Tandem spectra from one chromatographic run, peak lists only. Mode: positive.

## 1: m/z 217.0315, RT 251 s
m/z,intensité
129.1111,100.0
131.0041,91.3
208.0526,89.1
214.0637,78.3
185.0997,60.9
116.9381,52.2

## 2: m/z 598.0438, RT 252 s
m/z,intensité
495.1791,100.0
496.1762,72.6
234.0665,69.0
290.1524,52.2
277.0945,49.6
252.0791,47.8
398.4589,46.9
512.1744,44.2
203.1045,43.4
392.1040,43.4
256.1120,41.6
511.1868,41.6
128.1090,39.8
253.0864,38.9
260.0961,38.9
393.0982,38.9
123.0232,38.1
165.9504,38.1
437.1113,37.2
328.0800,36.3
435.1910,36.3
436.1298,35.4

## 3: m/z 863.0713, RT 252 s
m/z,intensité
451.1591,100.0
452.1628,60.9
436.2171,39.1
392.8650,25.6
394.8280,24.4
523.7518,24.4
238.2878,23.7
406.1513,23.1
489.0957,23.1
693.8387,23.1
725.2589,23.1
453.1510,21.8
283.0934,21.2
348.1288,21.2
624.1484,21.2
407.1507,20.5
454.8644,20.5
583.6955,20.5
435.1747,19.9
582.2443,19.9
624.6955,19.2
448.1656,17.9

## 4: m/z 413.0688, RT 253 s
m/z,intensité
241.0866,100.0
326.1386,35.9
242.0890,17.0
213.0910,10.5
283.0964,6.8
327.1413,6.4
255.1008,6.3
282.1110,4.4
114.0913,3.4
243.0925,2.2

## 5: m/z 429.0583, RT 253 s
m/z,intensité
241.0862,100.0
326.1357,42.7
327.1346,25.8
307.0891,21.1
261.1852,16.6
237.9744,16.3
130.1602,16.0
189.9755,16.0
146.0056,15.7
196.9541,15.7
167.8504,15.1
261.0244,14.8
98.9751,13.4
280.0042,13.4
236.9348,13.1
241.0052,13.1
252.9082,13.1
237.0910,12.8
282.1065,12.5
343.2183,12.5
198.0701,12.2
314.8488,12.2

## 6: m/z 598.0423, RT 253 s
m/z,intensité
436.1093,100.0
252.0710,73.6
375.8650,52.7
264.1010,46.4
203.0789,43.6
171.1021,42.7
329.0683,40.0
341.1750,40.0
100.0811,37.3
306.0750,37.3
566.3521,37.3
244.9109,36.4
493.1723,35.4
581.2310,35.4
146.0177,34.5
264.0687,33.6
311.9420,33.6
178.1078,32.7
435.1201,32.7
435.1783,32.7
253.7445,31.8
274.0746,31.8

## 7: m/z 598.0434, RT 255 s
m/z,intensité
436.1089,100.0
393.1031,52.0
437.1091,39.3
146.0218,21.9
203.0757,20.9
289.0793,20.5
581.2336,16.0
493.1640,15.2
394.1038,14.3
366.1091,12.9
262.8475,11.7
129.1156,11.3
144.0666,11.3
452.0965,10.9
198.8692,10.5
274.8131,10.4
545.7871,10.4
354.0731,10.0
365.1071,10.0
204.0813,9.8
317.0660,9.8
494.1700,9.8

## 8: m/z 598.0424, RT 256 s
m/z,intensité
436.1099,100.0
493.1709,64.9
393.1027,64.3
146.0227,45.7
289.0740,42.8
394.1052,36.6
408.1227,26.0
580.2393,25.4
213.0646,22.5
392.1170,19.9
581.2412,19.3
495.1857,17.7
123.0244,17.4
204.0843,16.1
144.0858,15.8
274.0814,15.4
393.9192,15.1
595.8661,15.1
223.0790,14.8
290.0677,14.8
419.0840,14.8
241.7754,14.5

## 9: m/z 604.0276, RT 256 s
m/z,intensité
367.1361,100.0
242.0600,66.7
268.0652,36.2
339.1051,34.8
470.7921,32.6
579.2468,32.6
420.1441,31.9
483.1100,29.7
254.0555,29.0
490.3197,26.1
496.1631,26.1
562.1781,26.1
336.8037,24.6
489.0645,24.6
268.0978,23.9
465.9377,23.9
288.8860,22.5
507.8283,22.5
587.5826,22.5
544.0361,21.0
243.0583,20.3
265.0789,20.3

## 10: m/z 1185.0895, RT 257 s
m/z,intensité
604.2313,100.0
345.9045,38.7
828.5455,32.3
921.1288,31.7
368.1458,28.0
605.2379,25.3
243.0552,23.7
762.1040,23.7
740.7075,23.1
107.9597,22.6
605.4313,20.4
876.1526,20.4
290.1423,19.9
629.3555,19.9
367.1374,18.3
652.7869,17.2
1111.8192,17.2
340.1174,16.7
875.8405,16.7
1105.9803,16.7
606.2256,16.1
684.1638,16.1

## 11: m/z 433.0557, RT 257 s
m/z,intensité
261.0823,100.0
346.1331,51.4
279.0907,33.1
288.0983,29.6
308.0866,19.8
262.0824,18.5
289.0792,17.5
290.0738,17.3
347.1249,14.8
245.0825,14.1
128.0640,13.6
262.9450,13.1
295.9308,12.6
192.9002,12.3
348.1625,12.3
429.8063,12.3
280.0908,11.6
303.8336,11.6
253.9128,11.4
291.0856,11.1
177.9513,10.9
202.1102,10.9

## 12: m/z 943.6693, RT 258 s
m/z,intensité
604.2435,100.0
356.9066,81.2
600.9442,81.2
185.0944,70.3
132.9935,68.8
575.7458,68.8
253.1649,65.6
552.8828,65.6
856.7324,64.1
684.9502,60.9
359.1888,59.4
635.1608,59.4
367.1308,56.2
619.4043,56.2
345.1424,54.7
364.2383,54.7
718.7776,54.7
410.9064,53.1
754.3713,51.6
556.8678,50.0
831.5847,50.0
495.1884,48.4

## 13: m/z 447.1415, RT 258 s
m/z,intensité
330.0406,100.0
242.0354,88.0
219.1488,79.3
320.9424,77.6
109.0398,75.9
291.0143,69.0
318.2237,67.3
241.0889,63.8
206.9146,62.1
179.9507,60.4
344.2113,58.6
331.2112,56.9
285.0458,55.2
242.9249,53.5
297.8374,46.6
392.8139,46.6
284.1628,44.8
262.9511,41.4
254.1507,36.2
319.8910,32.8
357.0759,24.1
213.0866,22.4

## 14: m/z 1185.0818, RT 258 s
m/z,intensité
604.2332,100.0
605.2355,78.4
181.0203,26.1
715.9897,25.6
198.9874,23.9
242.0447,22.7
904.5566,22.7
568.2537,21.6
263.1351,21.0
555.2908,20.5
367.1613,19.3
518.7901,19.3
651.5417,19.3
584.7974,18.8
606.2336,17.6
976.5938,17.6
582.2494,16.5
890.6931,16.5
929.3016,16.5
541.8380,15.9
1000.9822,14.2
595.1523,13.6

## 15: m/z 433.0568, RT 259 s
m/z,intensité
261.0829,100.0
279.0916,76.5
280.0932,65.3
346.1321,65.3
262.0785,59.5
289.0740,43.4
307.0898,40.1
308.0951,26.4
335.1876,23.1
300.9333,22.7
145.0886,19.4
154.9849,19.4
188.8828,19.0
265.2378,18.2
279.0428,18.2
347.1418,18.2
234.0732,17.8
348.1068,17.8
204.2379,17.4
235.8518,16.9
235.7479,16.5
291.0890,16.5

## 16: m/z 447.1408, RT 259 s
m/z,intensité
102.0661,100.0
301.0127,100.0
307.1731,100.0
181.0551,95.6
421.6631,93.4
152.1364,86.9
152.0603,84.8
261.0826,82.6
222.1614,78.3
283.0910,78.3
414.8656,67.4
256.9506,65.2
279.0960,65.2
133.0830,60.8
280.9544,52.2
372.2587,47.8
255.9816,10.9

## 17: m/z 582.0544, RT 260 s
m/z,intensité
438.1240,100.0
395.1169,92.1
495.1819,91.0
236.0851,87.9
203.0813,83.0
254.0619,77.7
237.0939,60.4
258.0868,51.8
439.1254,49.4
146.0228,42.8
248.0861,42.6
496.1834,42.2
238.1004,40.6
276.0793,38.3
291.0904,24.2
410.1237,22.1
255.0641,20.2
396.1177,19.5
128.1076,15.6
497.1977,15.5
201.0270,15.4
235.0826,14.7

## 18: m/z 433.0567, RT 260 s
m/z,intensité
346.1342,100.0
261.0819,85.0
279.0913,75.9
289.0778,44.6
307.0881,32.9
318.1024,30.1
347.1385,23.5
262.0833,19.0
280.0988,13.6
290.0793,10.7
288.0914,8.9
308.0914,6.8
291.0879,6.5
319.1049,4.0
276.1086,3.5
280.3046,3.4
302.1137,3.4
214.0728,3.3
220.0899,3.3
242.9468,3.3
244.8522,3.3
275.1041,3.3

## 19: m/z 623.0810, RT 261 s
m/z,intensité
283.1222,100.0
326.1642,61.8
296.1181,36.3
284.1250,26.6
184.0983,21.1
297.1194,20.1
327.1655,19.5
312.1466,18.2
298.1320,16.4
144.0809,13.8
271.1222,12.6
325.1572,12.0
310.1310,10.5
324.1446,9.9
169.0757,9.1
285.1376,9.0
257.1070,8.8
256.0952,8.1
336.1476,7.7
156.0797,7.0
258.1116,6.8
313.1558,6.4

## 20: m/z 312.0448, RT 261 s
m/z,intensité
256.0997,100.0
269.1069,70.2
255.0905,58.5
296.1174,47.7
142.0653,37.6
144.0807,30.0
297.1260,29.5
310.1331,27.2
257.1032,22.2
270.1116,20.8
143.0690,18.7
271.1283,16.4
282.1134,15.9
283.1204,15.3
268.0982,13.8
167.0748,13.5
281.1052,13.0
280.0982,12.4
115.0545,11.7
182.0842,11.4
293.1111,11.4
224.1228,10.8

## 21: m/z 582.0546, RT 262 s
m/z,intensité
495.1817,100.0
254.0612,95.5
236.0865,79.1
438.1237,73.9
237.0938,69.1
395.1193,67.9
203.0807,60.3
496.1811,53.2
258.0877,51.8
248.0872,40.7
276.0804,28.0
146.0231,27.2
396.1195,23.8
439.1288,23.8
238.1015,23.3
291.0941,21.9
497.1932,20.2
255.0658,20.1
201.0281,18.2
235.0775,14.1
204.0838,13.8
410.1269,12.8

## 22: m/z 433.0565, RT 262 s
m/z,intensité
261.0819,100.0
346.1349,95.0
279.0920,65.8
307.0868,32.3
318.1008,24.9
347.1375,23.3
280.0957,19.2
289.0752,19.2
262.0846,18.4
288.0915,15.1
308.0870,6.6
291.0938,5.7
348.1446,5.5
260.0715,5.0
128.1060,5.0
275.1012,4.2
263.0892,3.8
290.0780,3.6
247.0745,3.3
303.9239,3.3
262.0236,3.2
119.9076,3.2

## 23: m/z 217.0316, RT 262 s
m/z,intensité
100.0762,100.0
128.1059,62.1
129.1067,56.4
145.1320,35.8
208.0576,32.8
207.0653,29.7
155.9404,23.7
209.0617,23.7
101.0852,23.3
113.0392,22.4
114.0414,22.4
214.0693,22.4
174.9876,22.0
158.0371,21.1
134.0414,20.7
142.0813,19.8
156.1816,19.8
164.0256,19.8
183.0569,19.4
210.0499,18.5
170.0496,18.1
149.8595,17.2

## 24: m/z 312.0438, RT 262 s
m/z,intensité
256.1002,100.0
296.1151,81.5
269.1046,58.9
142.0642,39.0
271.1236,31.7
257.1039,24.9
298.1328,24.6
310.1343,22.2
282.1112,22.1
144.0798,21.0
281.1086,20.3
270.1080,19.7
224.1161,17.0
297.1232,16.6
130.0649,15.9
185.1089,15.0
280.0996,15.0
255.0899,14.7
169.0759,13.7
307.1244,13.0
268.0994,12.9
183.0893,11.8

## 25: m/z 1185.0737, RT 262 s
m/z,intensité
604.2336,100.0
605.2158,22.6
606.2369,10.3
352.0691,7.5
544.2733,6.8
604.3793,6.8
128.1024,6.7
312.6636,6.5
672.6922,6.5
216.0984,6.3
367.1275,6.3
583.2297,6.3
368.1485,6.2
562.7165,6.2
668.9138,6.2
254.0557,6.0
429.4352,6.0
556.9526,6.0
802.3125,6.0
435.1873,5.8
666.7382,5.8
1035.9917,5.7

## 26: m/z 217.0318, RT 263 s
m/z,intensité
128.1065,100.0
170.9536,74.4
100.0783,56.4
128.0683,52.6
156.9707,50.0
132.9015,48.7
206.0677,47.4
101.0370,35.9
132.1523,28.2
154.1558,26.9
183.1308,24.4
201.8554,6.4

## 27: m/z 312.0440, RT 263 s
m/z,intensité
256.0990,100.0
269.1053,88.7
296.1136,61.3
271.1233,43.7
283.1167,35.2
257.0996,32.2
142.0623,30.2
255.0932,26.9
160.0805,24.1
281.1073,24.1
310.1369,22.1
129.0703,18.6
268.0895,18.3
270.1057,17.8
282.1161,17.3
155.0615,14.3
130.0678,13.8
286.1755,13.6
168.0825,12.8
280.0940,12.8
301.7690,12.8
131.1703,12.6

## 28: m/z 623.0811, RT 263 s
m/z,intensité
283.1203,100.0
326.1628,54.9
284.1211,40.8
281.1140,39.4
285.1307,39.0
297.1324,37.1
184.0970,32.9
258.0888,32.9
161.8708,30.5
296.1083,30.5
336.1505,27.7
256.1010,25.3
382.0211,24.9
129.0703,24.4
134.1319,24.4
175.0451,24.4
142.0716,23.5
509.4929,23.5
210.1072,23.0
259.1058,23.0
313.1417,23.0
240.2641,22.5

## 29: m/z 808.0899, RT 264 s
m/z,intensité
604.2254,100.0
605.2364,53.9
604.2768,39.5
604.8283,14.5
606.2401,14.5
126.0917,13.3
242.0598,13.3
254.0618,13.3
496.1935,13.3
603.2972,13.0
705.1498,13.0
583.2736,12.6
349.1126,12.3
383.1111,12.3
367.1369,11.7
570.8652,11.7
607.2732,11.7
665.1805,11.7
227.1277,11.4
261.8706,11.4
438.1168,11.4
268.0714,11.1

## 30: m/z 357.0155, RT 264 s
m/z,intensité
309.1237,100.0
269.1032,91.0
256.0970,82.0
308.1155,67.1
268.1012,50.9
283.1210,50.3
271.1209,47.3
142.0616,46.7
322.1378,44.3
255.0892,37.7
130.0262,34.1
336.1482,34.1
140.0529,29.9
112.0782,29.3
171.0005,28.1
237.0812,27.5
276.0648,27.5
216.8564,27.0
154.0664,26.3
174.0591,26.3
282.1094,26.3
166.0630,25.8

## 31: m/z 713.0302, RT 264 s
m/z,intensité
283.1239,100.0
326.1650,94.9
284.1216,33.3
327.1704,29.9
257.1119,28.1
298.1270,21.0
604.2397,18.9
233.2179,16.1
299.1350,14.3
630.9933,14.1
184.0963,13.3
216.2091,12.5
313.1417,12.5
162.1799,12.3
144.0665,12.0
177.1077,12.0
364.1656,12.0
216.0745,11.8
100.0711,11.0
132.1180,10.5
328.1590,10.2
426.8399,10.2

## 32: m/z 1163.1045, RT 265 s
m/z,intensité
582.2484,100.0
583.2502,43.6
495.1795,34.2
438.1242,26.8
496.1805,12.8
584.2555,9.3
439.1259,7.9
345.1567,4.8
238.1025,4.6
203.0811,4.5
497.2163,3.9
497.1815,2.7
395.1100,2.5
585.2548,2.5
258.0872,2.5
237.0954,2.4
291.0896,2.1
582.1362,2.1

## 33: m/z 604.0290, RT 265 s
m/z,intensité
367.1336,100.0
242.0509,43.4
126.0891,34.0
340.1019,31.6
368.1423,29.7
339.1099,23.4
491.1827,23.0
340.0285,21.5
368.0381,20.7
350.1475,20.3
276.0768,19.9
131.0813,19.1
350.2183,19.1
464.0011,19.1
311.1021,18.7
205.7819,18.4
268.0680,17.2
602.3535,16.8
327.3876,16.4
365.8954,16.4
283.0895,16.0
254.0390,15.6

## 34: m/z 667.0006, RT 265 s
m/z,intensité
604.2281,100.0
605.2322,37.5
346.1015,34.4
582.2510,16.9
535.1537,16.7
335.1212,15.3
438.1107,14.7
531.0272,14.7
368.1387,14.4
282.9924,14.2
339.1189,13.3
605.1508,13.3
296.1252,13.1
312.0822,12.5
126.0960,12.2
549.1299,11.9
369.1346,11.7
620.1984,11.7
639.2020,11.7
331.1217,11.4
463.9411,11.4
468.0958,11.4

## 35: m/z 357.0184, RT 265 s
m/z,intensité
256.1017,100.0
309.1238,45.3
269.1153,44.0
255.0897,31.3
271.1195,29.6
142.0611,25.7
283.1238,23.4
322.1331,23.4
335.1417,22.8
129.0671,21.8
270.1182,19.2
151.0455,18.6
153.0481,17.9
171.0914,17.9
126.0000,17.6
242.0905,17.6
310.1275,17.6
127.9578,17.3
168.0804,17.3
284.1285,17.3
116.0464,16.3
166.0732,16.0

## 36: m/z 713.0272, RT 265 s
m/z,intensité
283.1206,100.0
326.1652,75.6
257.1039,49.4
270.1149,34.3
184.1006,32.6
134.1156,30.2
276.0733,29.7
604.2650,28.5
124.0793,27.9
157.8770,27.3
256.0892,26.2
285.1258,26.2
280.0970,25.6
188.1063,25.0
229.2199,24.4
259.1047,24.4
108.9565,23.8
592.5753,23.3
144.0807,22.7
254.0676,22.7
299.1433,22.7
203.0757,22.1

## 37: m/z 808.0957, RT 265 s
m/z,intensité
604.2324,100.0
605.2306,51.8
367.1328,31.6
242.0565,28.5
606.2285,25.9
323.0984,24.1
604.0766,22.8
128.1042,21.5
126.0871,19.7
243.0577,19.3
349.1129,18.9
405.1083,17.5
505.8153,17.5
254.0549,17.1
339.1079,17.1
607.7092,16.7
302.3775,16.2
368.1393,15.8
302.1422,15.4
438.1130,15.4
579.5760,15.4
223.1141,14.9

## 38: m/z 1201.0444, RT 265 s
m/z,intensité
620.1982,100.0
621.2059,32.6
622.1962,28.3
604.2340,20.7
413.2968,16.4
953.0689,15.8
623.2873,15.1
324.1367,14.8
462.8229,14.8
583.2184,14.8
737.7836,13.8
276.7396,13.2
352.9388,13.2
606.1990,11.8
624.7042,11.8
437.1770,11.5
582.2526,11.5
604.5193,11.2
526.6882,10.5
580.8752,10.5
620.3591,10.5
759.6811,10.5

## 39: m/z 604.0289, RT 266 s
m/z,intensité
367.1335,100.0
126.0930,92.2
339.0985,58.4
242.0479,46.1
123.9045,39.0
324.1266,39.0
126.0203,35.1
243.0582,33.1
340.1071,33.1
350.1221,32.5
177.1050,29.9
259.1693,29.9
283.9379,29.9
254.0427,28.6
498.3332,28.6
349.1265,27.3
346.1894,26.0
369.1393,25.3
156.9385,24.0
277.2867,24.0
332.6634,24.0
340.8224,23.4

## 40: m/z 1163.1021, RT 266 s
m/z,intensité
582.2493,100.0
583.2498,79.6
495.1748,46.6
438.1211,36.8
584.2579,20.0
496.1861,18.0
439.1322,16.4
497.1805,15.7
605.2662,12.8
714.8821,12.1
419.8706,11.6
203.8995,11.1
254.0541,10.9
585.2435,9.8
446.7173,9.5
565.8837,9.3
395.1129,9.2
170.1039,9.0
357.9487,8.1
393.6662,7.6
258.0765,7.4
451.2170,7.4

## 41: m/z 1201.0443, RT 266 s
m/z,intensité
620.1996,100.0
621.2141,52.0
622.2216,28.7
437.1779,22.8
311.7771,21.3
322.1660,20.1
324.1337,19.3
518.1735,18.5
607.2554,18.5
387.0013,17.7
322.1302,16.9
623.1874,16.5
192.0855,15.7
517.1616,15.7
619.9440,15.7
623.2816,15.0
292.8947,14.6
582.2491,14.6
256.7718,14.2
788.1292,14.2
604.2279,13.8
631.1190,13.8

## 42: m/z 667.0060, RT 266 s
m/z,intensité
604.2321,100.0
605.2300,82.4
339.1103,61.8
367.1353,61.1
242.0477,41.2
546.8062,35.9
582.2422,34.4
398.8563,33.6
350.1147,32.1
368.1427,32.1
185.9292,31.3
324.1302,30.5
578.7390,30.5
620.1720,30.5
273.0805,29.8
236.0869,29.0
419.2795,29.0
345.0692,28.2
495.1791,28.2
622.2307,28.2
346.0913,27.5
606.2492,27.5

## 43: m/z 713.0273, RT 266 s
m/z,intensité
283.1186,100.0
284.1256,68.0
184.0953,53.1
460.9760,42.8
327.1766,38.8
326.1611,36.1
682.3011,34.7
281.0944,32.6
574.2995,29.9
184.1370,29.2
620.2067,29.2
255.0843,28.6
414.0267,28.6
604.4178,27.2
486.0496,26.5
210.0959,25.2
257.1100,25.2
433.0305,25.2
565.1832,25.2
595.9971,25.2
195.0428,24.5
293.9857,24.5

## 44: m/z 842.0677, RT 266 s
m/z,intensité
604.2327,100.0
605.2307,64.1
367.1359,61.0
237.0575,28.2
582.2635,24.6
605.4605,24.6
606.2100,24.6
339.1086,24.1
102.0640,23.6
349.1211,23.1
639.8187,22.0
559.7361,20.5
607.2444,19.5
683.2164,19.5
254.0491,19.0
507.8909,19.0
654.1858,19.0
261.1049,18.5
543.7528,18.5
617.7656,18.5
416.7566,17.9
371.0345,17.4

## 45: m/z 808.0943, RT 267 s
m/z,intensité
604.2339,100.0
605.2410,67.3
255.1161,35.3
366.1055,32.7
705.2775,28.7
348.8571,27.3
367.1268,26.7
158.9595,25.3
564.6722,24.7
416.8262,24.0
805.3928,23.3
345.2088,22.0
495.1925,22.0
606.2346,22.0
560.9186,21.3
604.3395,20.7
261.1082,18.7
395.1564,18.7
582.2731,18.7
746.1120,18.0
607.6712,16.7
474.9033,16.0

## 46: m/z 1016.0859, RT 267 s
m/z,intensité
435.1890,100.0
436.1795,58.8
604.2274,56.6
605.2157,42.8
385.8941,33.7
274.0912,29.2
188.8936,28.6
433.2003,25.7
438.1637,24.6
495.1793,23.4
561.9042,23.4
597.8546,23.4
694.6043,23.4
642.1719,22.9
606.2296,22.3
641.9449,22.3
367.1230,21.7
706.6206,21.7
374.7856,21.1
666.7889,21.1
721.1537,20.6
439.1693,19.4

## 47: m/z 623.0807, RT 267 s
m/z,intensité
283.1220,100.0
326.1641,43.0
284.1251,25.0
296.1174,14.0
271.1228,13.7
281.1069,11.0
257.1083,10.7
295.1243,10.5
312.1490,10.4
256.0970,9.7
327.1700,8.9
285.1381,7.8
184.0996,7.7
310.1340,7.1
298.1360,6.9
297.1260,6.3
313.1486,6.0
353.1783,5.1
324.1460,4.8
282.1089,4.3
144.0800,4.2
114.0891,4.1

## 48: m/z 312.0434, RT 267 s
m/z,intensité
256.0995,100.0
269.1064,70.8
142.0662,48.3
296.1176,41.7
144.0810,36.9
255.0945,36.9
271.1206,35.3
310.1353,34.2
257.1022,33.3
283.1200,23.1
297.1228,22.4
280.1012,19.1
272.1254,18.7
254.0952,18.2
270.1096,18.2
298.1309,18.1
155.0603,18.0
166.0632,16.5
268.1018,16.1
281.1036,15.1
224.1173,14.6
167.0761,14.4

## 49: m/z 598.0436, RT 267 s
m/z,intensité
495.1833,100.0
496.1906,66.9
258.0858,57.7
203.0800,51.3
276.0835,33.9
439.1315,27.8
497.1754,27.8
438.1214,27.2
146.0243,26.7
249.0964,24.6
395.1291,23.5
236.0883,21.4
341.1010,21.4
252.0958,16.5
144.0835,16.2
201.0324,15.1
415.0361,15.1
130.0833,14.5
207.8806,14.5
254.0591,14.5
345.1315,14.2
495.0852,14.2

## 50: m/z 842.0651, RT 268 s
m/z,intensité
367.1444,100.0
604.2313,82.9
605.2358,61.5
286.2065,50.4
328.9353,38.5
596.9018,37.6
242.0541,33.3
595.3079,33.3
533.3153,30.8
406.1598,29.9
301.2132,28.2
582.2833,28.2
479.9657,27.3
401.1933,26.5
531.8088,26.5
368.1423,25.6
609.2772,25.6
339.3033,24.8
699.8762,24.8
382.8860,23.1
732.6375,23.1
553.7773,22.2

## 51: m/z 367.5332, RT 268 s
m/z,intensité
142.0650,100.0
341.2380,24.0
141.9794,22.6
169.9173,22.6
269.0667,22.6
185.0864,21.7
116.0446,21.2
144.0812,20.3
195.8833,18.0
141.0536,17.5
193.1602,16.6
116.9318,16.1
264.1305,15.7
297.0035,15.2
292.0951,14.7
187.1091,14.3
139.0798,13.8
268.0817,13.8
272.1476,13.8
271.9243,12.0
278.8469,12.0
103.9244,11.5

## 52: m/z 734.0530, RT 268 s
m/z,intensité
706.2798,100.0
262.2385,85.5
142.0646,84.1
292.9189,82.6
368.1652,68.1
322.8704,66.7
448.1804,66.7
528.9716,66.7
545.6996,63.8
705.2411,62.3
514.7726,60.9
705.5319,60.9
218.9398,59.4
564.2119,59.4
732.2839,59.4
367.1348,58.0
654.1101,58.0
579.2137,56.5
580.8914,56.5
452.1861,55.1
575.2133,55.1
449.1609,53.6

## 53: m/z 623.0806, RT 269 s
m/z,intensité
283.1214,100.0
326.1645,62.7
284.1257,23.1
298.1321,16.1
327.1659,12.8
256.0992,12.1
184.1007,11.5
285.1360,8.8
257.1074,8.4
271.1180,7.7
268.0973,7.5
183.0927,7.2
296.1187,7.0
324.1514,6.7
353.1825,6.3
281.1062,5.7
185.1011,5.5
144.0807,5.0
299.1367,4.9
297.1371,4.5
310.1314,4.4
282.1252,4.3

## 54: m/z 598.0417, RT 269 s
m/z,intensité
495.1859,100.0
276.0807,70.8
496.1898,60.4
203.0813,55.9
248.0889,51.3
259.0868,40.3
146.0242,34.4
419.9318,34.4
497.1960,32.5
141.0700,31.8
290.0642,31.8
360.2380,31.8
395.1223,31.8
135.0048,30.5
443.4758,30.5
237.0948,29.9
130.0604,28.6
208.9291,28.6
254.0554,27.9
177.1079,26.6
351.0388,26.6
341.0938,26.0

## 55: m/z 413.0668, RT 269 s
m/z,intensité
241.0843,100.0
326.1388,72.9
282.1064,63.5
242.0869,36.9
283.0902,35.2
326.1667,33.5
114.1102,27.1
317.8686,27.1
315.0435,22.3
253.1046,21.0
218.8571,20.2
240.8570,20.2
122.1187,19.3
191.1983,18.5
240.9929,18.0
255.0946,18.0
213.0932,17.6
213.1358,17.6
327.1415,17.6
155.0121,17.2
188.8116,16.7
243.0830,15.5

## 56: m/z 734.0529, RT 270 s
m/z,intensité
142.0640,100.0
440.3964,86.7
222.0753,81.6
116.9833,80.0
286.1523,80.0
544.4677,80.0
707.7850,80.0
707.2397,78.3
211.0865,76.6
563.2015,73.3
490.5134,71.7
705.2774,71.7
620.0332,70.0
285.1465,68.3
143.0674,66.7
705.2365,66.7
589.2045,65.0
421.1685,63.3
107.9659,61.7
412.2063,61.7
450.1663,61.7
454.1430,61.7

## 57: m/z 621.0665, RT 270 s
m/z,intensité
283.1225,100.0
326.1649,39.3
284.1261,19.5
281.1037,14.6
327.1677,11.8
298.1366,10.0
257.1099,8.7
184.0996,7.8
256.0953,4.9
271.1284,4.9
282.1086,4.8
156.0804,4.5
296.1183,3.8
166.0668,3.2
269.1140,2.8
312.1476,2.7
309.1329,2.6
285.1305,2.5
237.0973,2.5
268.0954,2.5
121.9362,2.4
170.0995,2.2

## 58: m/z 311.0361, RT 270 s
m/z,intensité
256.0983,100.0
296.1182,91.5
269.1072,89.5
142.0652,44.9
257.1000,39.3
271.1214,32.0
294.1017,31.7
295.1103,30.3
255.0936,25.6
144.0802,22.6
297.1201,21.4
270.1111,19.3
307.1120,18.4
308.1161,17.1
141.0595,16.1
140.0530,13.3
298.1326,13.1
167.0739,12.9
156.0819,11.5
283.1167,11.5
130.0634,11.3
282.1138,8.8

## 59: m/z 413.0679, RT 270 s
m/z,intensité
241.0862,100.0
326.1326,46.5
239.2289,23.4
283.0963,17.6
327.1290,17.2
144.1646,16.5
213.0961,16.1
282.0596,16.1
153.0927,15.7
213.0545,15.7
282.1044,15.7
170.8211,15.0
255.1040,15.0
271.1271,15.0
198.0898,14.6
242.0854,14.6
331.8362,14.6
154.0793,14.3
284.0922,13.9
144.0762,13.2
240.9342,13.2
241.1474,12.1

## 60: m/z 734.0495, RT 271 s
m/z,intensité
142.0629,100.0
592.2045,53.4
574.2136,50.0
589.7504,40.6
591.2255,38.5
469.8595,34.4
563.1911,33.1
437.1778,29.7
436.2212,29.1
115.0561,28.4
562.1964,28.4
589.2238,28.4
129.8766,27.7
435.1453,27.7
448.1482,27.7
254.9190,27.0
465.2332,25.7
603.8063,25.7
237.1616,25.0
396.8594,24.3
439.1984,24.3
639.4411,24.3

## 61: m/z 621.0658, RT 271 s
m/z,intensité
283.1224,100.0
326.1628,46.9
284.1253,27.5
327.1652,12.0
184.0987,8.9
298.1315,8.3
281.1064,7.5
144.0823,7.3
256.0968,6.6
257.1048,5.9
285.1280,5.3
271.1241,5.3
142.0625,4.2
185.1049,4.1
299.1381,4.0
167.0685,3.9
183.0942,3.6
312.1498,3.1
258.1064,3.1
282.1118,3.1
197.1030,2.8
309.1376,2.6

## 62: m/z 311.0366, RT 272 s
m/z,intensité
256.0979,100.0
269.1067,82.9
296.1163,60.7
295.1086,43.9
142.0649,37.7
255.0937,31.7
268.0971,25.8
297.1194,25.6
257.1005,25.0
270.1108,23.3
294.1044,20.8
156.0781,16.1
271.1198,15.3
143.0704,14.5
144.0822,13.9
308.1144,13.1
130.0652,12.0
154.0680,10.3
167.0618,10.1
168.0734,10.1
307.1100,9.8
280.0976,9.4

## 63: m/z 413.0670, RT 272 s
m/z,intensité
241.0837,100.0
326.1387,40.1
213.0893,29.3
242.0877,27.8
283.0998,21.9
255.0981,20.2
334.8705,19.0
303.9236,18.5
155.0617,16.2
332.3222,13.9
314.8666,12.5
221.9803,11.1
323.2134,11.1
105.9160,10.5
360.2229,10.5
341.2266,9.9
327.1330,9.7
262.9735,9.4
282.1298,9.1
284.1123,8.0
324.1838,7.7
295.1197,7.4

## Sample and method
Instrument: maXis
Sample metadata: method: Bruker maXis qTOF, positive ESI, C18 reversed phase LC-MS/MS; material: natural product library compound MLS001140705; run type: standard
Project: NIH Natural Products Library
Repository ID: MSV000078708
